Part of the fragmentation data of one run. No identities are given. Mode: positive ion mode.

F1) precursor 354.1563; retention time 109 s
110.0938:8 112.0286:8 125.0195:10 135.0436:9 147.0597:100 148.0433:10 157.0212:11 188.0793:10 205.0884:10 207.0570:8 224.0847:57 225.0919:11 227.1071:9 233.1061:8 267.1001:11 280.1096:9 284.8753:11 286.1455:8 297.9106:9 308.1913:16 336.1480:20 354.1552:99

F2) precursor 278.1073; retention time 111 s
87.0492:19 112.0508:19 122.0589:27 133.0514:23 146.0620:40 166.0628:23 170.1601:23 176.0499:23 178.0804:19 184.9514:20 185.0703:32 190.0741:20 193.0957:22 200.0895:25 202.0442:19 221.0716:40 227.0750:22 231.1205:28 258.8975:27 259.1120:83 274.1036:19 276.1093:100

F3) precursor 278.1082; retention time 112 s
81.0368:13 84.0451:10 121.0269:11 162.9902:11 168.0820:17 181.0808:11 184.0856:14 184.9465:24 186.1096:11 187.0459:14 199.0840:16 203.0741:10 209.0694:18 217.1288:13 236.1329:10 245.0911:21 256.1365:15 259.0205:10 259.1170:28 260.1157:15 276.1145:100 278.1062:23

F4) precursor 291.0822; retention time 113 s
112.9887:6 128.1055:6 132.1023:6 140.9868:6 171.1360:5 177.0401:7 178.0464:6 187.0792:6 189.1024:6 199.1398:6 205.0088:6 218.1594:6 228.1890:5 231.0863:6 232.1014:6 251.8309:6 253.0647:7 255.2021:5 271.1274:6 289.0866:42 289.1223:9 291.0824:100

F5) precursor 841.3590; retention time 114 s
97.0296:21 143.0696:100 145.0500:9 154.1249:9 173.0798:11 185.0796:29 203.0926:50 204.0970:16 221.1004:54 261.1611:10 279.1344:8 315.0482:8 383.1586:20 384.1537:13 433.9348:8 441.2137:22 442.2126:9 465.9744:8 644.0130:11 673.9160:11 683.2705:8 748.2474:10

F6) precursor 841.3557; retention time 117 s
97.0255:11 113.0586:4 127.0741:5 141.0498:4 143.0694:100 144.0755:7 145.0470:10 155.0688:9 185.0794:21 203.0938:23 204.9632:5 221.1023:70 222.1077:8 279.1453:13 297.0650:4 349.0761:5 383.1498:21 392.0400:6 441.1977:27 541.0322:5 645.2349:4 835.3366:6

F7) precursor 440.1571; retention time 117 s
85.0263:9 111.0472:9 120.0794:11 131.0351:8 149.0333:11 166.0482:8 173.0114:9 178.0495:8 204.0953:9 229.0642:10 240.0746:24 298.0647:11 300.0986:11 330.1069:10 359.1478:9 377.1734:9 395.6549:9 396.3205:9 424.1606:13 438.1248:10 438.1947:9 440.1574:100

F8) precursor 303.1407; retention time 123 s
86.0966:6 131.0479:6 140.0777:4 146.0589:4 153.0333:5 167.9895:5 175.0245:6 185.1289:7 186.1256:5 189.0533:7 207.2206:5 209.0650:12 219.1039:4 229.0681:5 240.1511:4 241.1052:6 243.0811:5 249.1044:5 277.0436:5 284.0964:4 285.7166:5 303.1420:100

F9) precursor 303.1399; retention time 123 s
81.0733:4 84.0804:6 86.0979:4 121.0661:5 125.1051:5 140.0712:4 144.0818:4 189.1248:4 191.1102:5 208.1046:4 213.0256:5 217.1381:5 240.1265:6 259.9485:4 265.0498:4 266.0877:4 273.1103:6 284.1311:4 285.1361:7 295.1246:6 301.1040:6 303.1404:100

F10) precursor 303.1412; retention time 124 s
86.0971:10 105.0716:8 112.0768:6 123.0527:7 144.1047:6 173.0407:6 178.9555:6 189.0876:5 189.1226:6 197.0760:6 199.0759:5 215.0594:6 228.0817:6 229.1306:6 255.0016:6 266.1527:6 272.9854:8 284.1499:6 293.0928:5 301.0988:6 301.1233:8 303.1440:100

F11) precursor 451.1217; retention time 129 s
109.0026:5 137.0166:5 191.0883:6 193.0133:5 225.1690:5 228.1013:5 240.0312:9 254.1107:5 274.9950:5 290.9686:5 301.1176:5 331.1787:10 342.1242:5 377.9641:5 411.2539:6 433.1569:5 435.2603:5 436.1959:6 448.1411:6 448.1961:6 449.0820:5 451.1229:100

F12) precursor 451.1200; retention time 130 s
85.0321:6 111.0478:5 122.0634:6 147.1241:5 178.9144:5 181.0937:5 226.0844:8 259.9847:6 263.1360:6 281.1513:5 283.1106:7 286.0580:5 312.0927:5 329.1381:5 331.1752:13 333.1696:5 339.0726:6 357.1447:5 371.1705:5 449.1410:10 449.1976:20 451.1233:100

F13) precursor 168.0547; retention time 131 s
85.9573:5 114.1433:7 120.0821:5 126.0436:34 130.0290:11 131.0004:4 138.0929:5 139.0530:13 139.1644:11 143.9928:6 148.0607:8 149.0114:10 149.0927:6 155.0478:7 160.0013:6 168.0549:100

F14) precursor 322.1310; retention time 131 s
131.0887:3 164.0791:2 199.0094:2 229.0170:9 230.0208:3 246.9908:3 262.1365:5 303.1395:4 319.1358:7 320.0930:2 320.1398:100 322.1322:14

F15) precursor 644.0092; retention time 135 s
85.0300:8 101.0590:18 132.0663:7 143.0711:12 154.0948:8 157.1099:9 171.1089:11 203.0642:8 214.1371:9 242.1212:7 265.0666:7 355.0683:11 359.0747:8 410.1720:8 459.5566:9 464.0502:9 506.0857:8 511.6947:8 517.5070:12 555.0338:8 598.0160:8 644.0070:100

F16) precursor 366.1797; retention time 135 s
122.0987:5 130.0845:5 137.0563:4 146.0753:5 179.0802:5 193.0842:5 199.7980:5 214.0351:4 221.1580:7 225.1150:6 235.1012:5 243.1013:5 251.0812:5 263.1418:4 267.1322:5 277.1324:6 277.1890:17 301.1417:6 347.1669:100 348.1659:6 350.1927:5 366.1792:34

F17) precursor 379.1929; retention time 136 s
81.0339:7 86.0954:7 119.0471:7 125.1012:9 148.0981:7 158.0490:8 169.0819:9 199.1442:10 207.0907:9 210.1418:14 217.1073:10 278.1382:7 283.1026:7 303.1436:14 309.0917:7 323.0539:8 344.1168:7 361.1447:24 366.1984:8 377.1404:28 377.1856:11 379.1934:100

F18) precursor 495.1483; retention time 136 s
85.0649:10 116.0688:14 123.0342:9 139.0067:11 153.0475:13 215.0671:9 217.0466:10 238.0108:8 256.1602:8 259.0881:9 267.1355:8 268.0805:9 277.0804:9 347.1447:10 349.1336:8 365.1286:14 380.0900:10 398.0611:8 399.1731:10 411.4227:12 493.1418:17 495.1478:100

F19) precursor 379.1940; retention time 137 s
131.0065:11 131.0338:6 139.0363:7 147.0647:7 158.1134:11 169.0169:9 199.1434:6 231.1512:6 242.0636:8 288.1389:6 291.0857:8 301.1017:6 315.1450:6 319.1382:13 342.6753:8 349.8045:8 361.1454:27 362.0798:6 371.6872:6 377.1364:25 377.1966:14 379.1923:100

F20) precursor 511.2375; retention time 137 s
142.0890:6 166.0595:7 188.0929:6 191.0808:6 193.0420:6 198.0796:8 199.0634:8 239.0935:15 241.0923:6 245.9390:7 250.1124:6 268.1170:6 349.1856:11 351.2025:8 373.8249:7 381.9679:6 406.2416:7 415.1939:7 434.2049:6 501.1904:6 509.1654:76 511.2361:100

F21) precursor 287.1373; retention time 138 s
86.0984:7 113.0582:7 116.0688:28 118.0836:8 121.0666:4 129.1093:9 130.1038:4 141.0010:4 143.0773:9 143.1170:40 153.0790:6 157.0924:10 171.1090:9 174.0715:6 196.0500:5 201.1237:4 203.1159:5 216.9904:4 217.1569:4 232.0486:4 244.0621:6 287.1380:100

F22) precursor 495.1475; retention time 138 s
84.0528:4 142.0670:3 182.1158:3 214.9985:4 236.0698:4 259.0724:3 270.1002:4 273.1073:3 279.1115:4 297.1801:3 315.1690:3 334.0694:3 375.1988:9 379.1007:5 393.1620:5 423.0525:3 447.1368:3 461.1719:3 492.1604:6 493.1393:6 493.1844:4 495.1473:100

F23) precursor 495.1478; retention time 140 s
83.0482:3 89.0636:4 121.1044:2 133.0869:5 149.0408:3 159.0266:3 178.0621:3 183.0768:3 195.0626:3 249.0472:2 306.1388:3 306.9612:2 309.9571:3 332.1674:4 375.2048:11 380.0339:2 391.1937:3 413.2510:3 415.1957:4 416.2293:3 417.4451:4 495.1462:100

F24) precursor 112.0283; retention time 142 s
74.9741:2 75.0111:10 75.0952:2 81.0103:3 84.0153:22 85.0167:3 87.9639:4 88.0175:2 90.0156:13 92.9677:3 93.0199:100 97.0230:2 99.0201:33 100.9861:3 102.0246:6 103.0259:4 106.0263:10 108.0270:6 112.0292:60

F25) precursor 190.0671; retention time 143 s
89.0590:2 96.9337:4 117.0371:3 126.0454:9 133.0182:4 139.0514:8 140.0607:5 145.0137:3 147.0381:8 155.0502:5 156.9769:3 161.0643:29 178.9965:4 181.0405:2 190.0681:100

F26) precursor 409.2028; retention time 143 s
120.0679:4 137.0722:4 178.1234:5 194.1179:4 201.1317:4 227.1062:5 228.1346:5 229.1349:4 233.0701:7 270.9720:5 279.0714:4 290.0183:4 321.1226:4 347.1503:4 354.1182:6 365.1457:14 371.2201:6 374.1516:6 391.1959:48 392.1877:5 407.1902:6 409.2047:100

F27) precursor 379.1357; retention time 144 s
110.0630:2 157.1327:2 159.0343:3 177.0450:5 198.0487:2 205.0932:5 234.0771:2 234.1244:2 244.0808:2 251.0780:3 265.1005:4 275.0883:4 277.0915:4 277.1632:2 305.0725:2 315.1573:2 319.1381:25 320.1385:4 331.1507:3 333.6526:3 377.1429:100 379.1383:68

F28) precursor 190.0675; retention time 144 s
104.0301:8 117.9314:5 123.0525:7 129.1076:4 131.0862:8 139.0532:12 148.0591:6 149.0126:5 151.0275:7 158.9874:6 159.0297:6 161.0662:23 162.0603:7 164.9926:8 178.9861:4 188.0618:7 190.0654:100

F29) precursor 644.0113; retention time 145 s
164.9712:12 193.0845:9 203.1030:11 224.0488:10 238.0119:9 246.9773:10 291.1002:11 339.1337:12 349.2169:9 409.1447:10 413.1110:9 415.0826:10 436.1398:9 445.8213:11 457.1663:10 468.1336:9 509.2622:9 513.1939:11 555.1959:11 641.2560:9 642.3499:10 644.0099:100

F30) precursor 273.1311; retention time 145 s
83.0843:2 123.0096:4 129.1051:3 131.0681:3 134.1080:3 143.1124:4 151.0673:2 163.0432:2 167.0700:3 170.1629:2 172.0739:2 178.9946:3 180.0853:2 182.9506:3 205.9866:3 208.0709:2 232.9221:3 234.9553:2 239.1108:3 244.1147:3 254.2693:4 273.1308:100

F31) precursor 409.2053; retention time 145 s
82.0414:3 97.0836:5 109.0983:4 119.0185:3 146.0647:4 184.0631:3 190.0494:4 236.1287:4 261.1492:3 286.1296:4 288.1566:3 316.0456:3 323.2020:4 337.1027:3 347.1694:6 371.2197:4 372.8535:5 391.1972:35 407.1401:5 407.1851:12 407.2280:6 409.2034:100

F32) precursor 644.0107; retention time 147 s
111.0912:7 121.0459:7 131.0489:7 149.0243:10 156.0796:9 159.1113:7 169.1360:7 256.1273:8 278.0907:8 312.0880:9 371.1470:7 378.1883:7 384.2020:9 387.1899:7 444.1354:7 465.1707:10 479.2478:7 496.2847:7 536.1049:8 540.1278:8 589.1942:14 644.0119:100

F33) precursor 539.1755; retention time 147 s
120.0793:2 196.0618:2 211.0481:3 230.1370:2 251.1296:6 255.0930:3 305.1750:2 325.1550:3 362.1473:2 378.1631:2 390.2289:2 419.1761:3 419.2233:11 420.2277:4 437.2371:7 439.2302:3 475.2084:3 499.1411:2 523.2314:3 536.1581:2 537.1901:2 539.1753:100

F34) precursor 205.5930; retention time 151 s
100.9877:4 111.0817:5 124.9921:5 126.0429:12 133.0163:4 139.0546:37 139.1456:4 143.0000:3 145.0168:29 148.0598:23 152.0570:4 159.0303:4 161.0644:100 163.0291:41 166.0889:4 171.0366:3 174.0712:4 181.0404:17 183.0787:83 184.0766:5 187.1058:3 189.0419:32

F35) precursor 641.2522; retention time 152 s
89.0598:26 133.0852:24 134.0920:3 156.0121:12 177.1121:11 221.1391:3 271.0320:19 272.0282:2 283.1725:4 327.2064:4 371.2274:100 372.2300:16 373.2344:4

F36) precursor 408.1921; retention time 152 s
349.1833:54 350.1848:9 408.1922:100

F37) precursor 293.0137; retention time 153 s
87.0450:4 102.0879:4 123.1165:5 129.0994:3 132.9959:3 144.0791:3 145.0882:3 149.0209:4 151.1123:3 170.0841:3 193.1378:8 201.0140:8 203.1158:4 210.0235:16 219.9358:3 224.0139:3 245.1529:3 258.0778:3 269.0190:3 286.9452:3 291.1696:7 293.0161:100

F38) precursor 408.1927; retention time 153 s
349.1849:60 350.1883:8 351.1897:3 408.1924:100

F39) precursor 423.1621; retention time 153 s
112.9854:3 133.0345:3 149.0104:10 151.0132:3 151.0375:4 167.0222:8 175.0330:4 217.0534:5 245.1316:4 247.0567:5 286.9372:3 303.0692:3 305.1585:3 319.1424:3 363.1628:20 364.1684:4 367.1127:5 377.0201:14 386.0134:4 397.3003:3 421.1689:100 423.1619:52

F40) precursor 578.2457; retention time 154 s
100.0740:3 212.0361:5 215.0772:3 233.0681:5 251.0709:6 291.0660:3 291.1102:4 303.1125:3 353.0059:3 401.1753:3 409.1828:7 440.1733:3 463.2623:6 467.6979:3 472.9463:5 473.2414:4 481.2634:100 482.2685:35 486.0356:3 495.2466:6 496.2441:4 576.2501:5

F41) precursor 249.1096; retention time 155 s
86.0868:7 94.0600:6 95.0451:6 123.0449:6 143.1156:5 159.0646:6 163.0765:4 164.9937:6 165.0546:12 175.0309:6 191.0216:5 193.0986:9 202.0038:4 202.0842:14 220.0944:8 231.0909:7 247.0380:7 249.1063:100

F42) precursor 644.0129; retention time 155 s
201.1084:8 212.1092:8 213.1586:9 224.0900:7 259.1618:11 273.1256:10 301.1952:9 327.0741:9 370.2318:7 411.9190:8 429.9400:7 438.0696:9 449.0497:8 481.2635:15 518.6029:11 552.0583:9 556.2849:7 572.1727:10 630.9611:7 633.2045:10 641.2358:24 644.0120:100

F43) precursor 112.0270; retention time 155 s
75.0108:5 81.0082:3 82.9807:2 84.0154:34 90.0163:12 93.0205:100 97.0098:5 97.9676:2 98.0047:2 99.0208:47 100.0218:2 103.0225:5 106.0305:5 112.0281:67

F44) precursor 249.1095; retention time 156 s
95.0879:8 102.0531:7 115.0517:7 118.0655:6 124.0491:11 146.0828:7 147.0812:7 148.0441:8 159.0720:9 165.0579:7 190.0982:9 199.8185:8 202.0863:23 204.0608:5 209.9823:8 211.0412:13 220.1028:5 229.0620:7 230.0791:6 230.1363:6 231.0971:6 249.1115:100

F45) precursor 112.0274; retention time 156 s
75.0093:2 75.0458:6 81.0120:4 84.0148:17 86.9391:3 90.0162:7 93.0196:100 97.0237:2 99.0212:64 100.9908:4 102.0258:9 103.0227:3 106.0292:8 108.0268:4 112.0283:88

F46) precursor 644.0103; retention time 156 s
101.0224:11 109.0656:12 151.0366:16 201.0377:11 210.9628:11 216.0632:14 259.0666:11 276.1814:11 315.0258:14 394.1812:12 419.1408:11 453.1978:14 481.2614:62 482.2607:12 564.9316:11 640.2978:12 641.1096:12 641.1911:26 641.2406:68 641.3520:11 642.2444:28 644.0057:100

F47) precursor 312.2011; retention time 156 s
81.0343:7 87.0454:38 112.0736:8 130.9984:8 131.0669:16 133.0849:9 167.0295:9 175.0916:16 176.0551:10 180.0800:7 182.1147:8 210.1528:9 220.8637:10 228.0919:9 231.0491:8 249.0828:10 256.0880:14 266.1849:7 294.0915:8 295.1700:15 310.1431:9 312.1990:100

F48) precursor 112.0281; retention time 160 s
75.0087:4 75.0458:4 81.0105:4 82.9829:4 84.0151:37 88.0172:3 90.0135:3 93.0203:100 94.0250:4 97.0224:3 99.0198:35 100.0174:3 100.9893:3 102.0267:4 106.0272:8 112.0286:84

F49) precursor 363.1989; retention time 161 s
89.0607:6 109.0087:6 116.0682:6 121.0322:5 122.0655:6 125.0018:5 128.1056:6 149.0343:5 153.0296:6 163.0483:5 166.0869:5 220.0979:7 253.1311:5 269.1278:5 278.1291:6 303.1046:6 315.7200:5 317.1129:6 353.6662:5 355.1445:5 361.1312:8 363.2002:100

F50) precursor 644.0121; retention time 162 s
133.0870:21 166.1186:8 177.0544:9 210.0179:11 214.0902:8 317.1519:12 326.2039:9 338.0745:9 405.0888:10 421.3507:10 474.5068:12 475.1071:10 500.1497:9 510.0201:9 540.7976:9 561.2501:10 564.3512:20 637.1868:14 637.4257:10 641.2038:9 641.2856:9 644.0054:100

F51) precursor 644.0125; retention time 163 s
89.0613:22 92.0790:9 97.0306:9 133.0858:20 145.1088:9 197.0096:15 243.1308:10 303.1426:16 334.0606:12 337.1110:16 378.8282:11 399.0714:10 410.3256:11 443.1338:10 458.2848:11 479.1431:10 564.3569:50 565.3599:34 569.3110:40 601.8298:13 641.2258:11 644.0126:100

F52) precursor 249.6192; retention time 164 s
113.0361:3 139.0496:9 145.0165:12 148.0576:5 160.0571:6 161.0657:20 163.0287:23 164.0315:4 164.8139:4 174.0751:14 181.0351:7 183.0786:20 189.0423:26 190.0493:5 196.0871:9 205.0038:3 205.0914:34 207.0554:33 218.0968:5 227.1048:100 228.1140:3 233.0685:27

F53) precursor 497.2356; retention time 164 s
495.2413:74 497.2356:100

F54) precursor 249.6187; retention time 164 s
89.0593:5 114.0489:3 126.0462:4 139.0526:6 145.0180:16 152.0600:4 161.0647:40 163.0263:26 174.0721:6 181.0393:12 183.0777:13 189.0455:10 196.0884:9 205.0915:36 207.0537:41 213.1491:5 214.1535:4 218.0987:5 225.0607:6 227.1040:100 228.1090:6 233.0717:24

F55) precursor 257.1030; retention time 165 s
125.0255:13 126.0468:10 131.0026:15 138.0332:12 147.0392:59 148.0408:12 149.0171:14 159.0477:12 160.0476:29 174.0726:12 178.9987:21 182.0585:22 204.0710:12 205.0162:17 205.0771:9 213.0956:9 226.0905:9 235.0912:26 238.1404:11 249.0405:11 251.0386:10 257.1024:100

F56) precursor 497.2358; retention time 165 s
437.2358:12 438.2380:2 495.2409:100 497.2377:32

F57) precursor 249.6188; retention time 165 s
89.0564:10 126.0407:9 137.0169:5 139.0519:6 145.0151:6 145.9836:4 148.0561:5 161.0646:48 163.0279:19 174.0738:7 175.7954:6 181.0376:16 183.0774:19 189.0449:23 205.0925:39 207.0526:33 219.1069:5 225.0652:10 227.1056:100 228.1066:11 233.0686:30 240.1148:4

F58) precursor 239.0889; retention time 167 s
84.0849:6 101.9675:3 112.0350:7 128.9363:5 131.0635:4 135.1197:5 139.9646:7 145.9662:3 148.0871:3 159.9824:5 164.9873:8 172.0460:4 177.9903:11 178.0883:4 178.9954:4 182.1059:3 200.8843:5 214.9231:5 221.1167:4 223.0711:8 239.0890:100

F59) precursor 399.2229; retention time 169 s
87.0491:11 89.0589:76 133.0859:100 136.0766:14 139.1134:15 149.0151:12 170.0505:14 177.1104:23 196.0895:10 205.1072:15 221.1371:15 256.0990:12 259.0965:15 307.0061:36 309.0085:22 333.1247:12 354.1825:11 371.2230:74 390.1813:11 397.1728:14 397.2465:14 399.2247:59

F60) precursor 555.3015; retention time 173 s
223.1385:3 276.1231:2 356.1218:2 437.2337:3 465.0692:3 483.0768:3 495.2355:9 523.2715:3 527.7883:2 552.2300:3 552.3477:2 553.2474:98 553.3571:2 555.2984:100

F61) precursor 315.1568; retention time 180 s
89.0588:4 145.0162:3 163.0285:2 166.0881:2 189.0446:6 196.0852:4 205.0904:2 207.0558:6 218.0993:3 225.0637:2 227.1058:1 233.0713:8 240.1150:2 251.0800:7 252.0872:2 262.1258:1 271.1305:4 277.0975:9 284.1414:2 293.1433:11 303.1123:2 315.1568:100

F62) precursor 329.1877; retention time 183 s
87.0453:2 89.0599:100 90.0635:7 122.0598:3 131.0693:11 133.0865:69 134.0894:4 144.0777:57 145.0708:3 155.1000:3 156.1063:3 166.0896:28 166.8538:3 167.0940:3 175.0977:4 177.1115:41 178.1178:6 188.1037:37 210.1162:9 221.1400:15 232.1345:4 329.1872:7

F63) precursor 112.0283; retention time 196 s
75.0109:7 75.0437:3 81.0097:7 82.9790:2 84.0157:41 89.0224:2 90.0125:16 93.0202:100 94.0238:3 96.0942:5 97.0254:7 99.0204:61 103.0223:3 112.0273:98

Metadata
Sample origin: Homo sapiens
Mass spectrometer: maXis
Study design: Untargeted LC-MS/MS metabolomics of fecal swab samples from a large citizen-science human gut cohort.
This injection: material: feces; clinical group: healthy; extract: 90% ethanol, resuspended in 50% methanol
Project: AmericanGut3K dataset
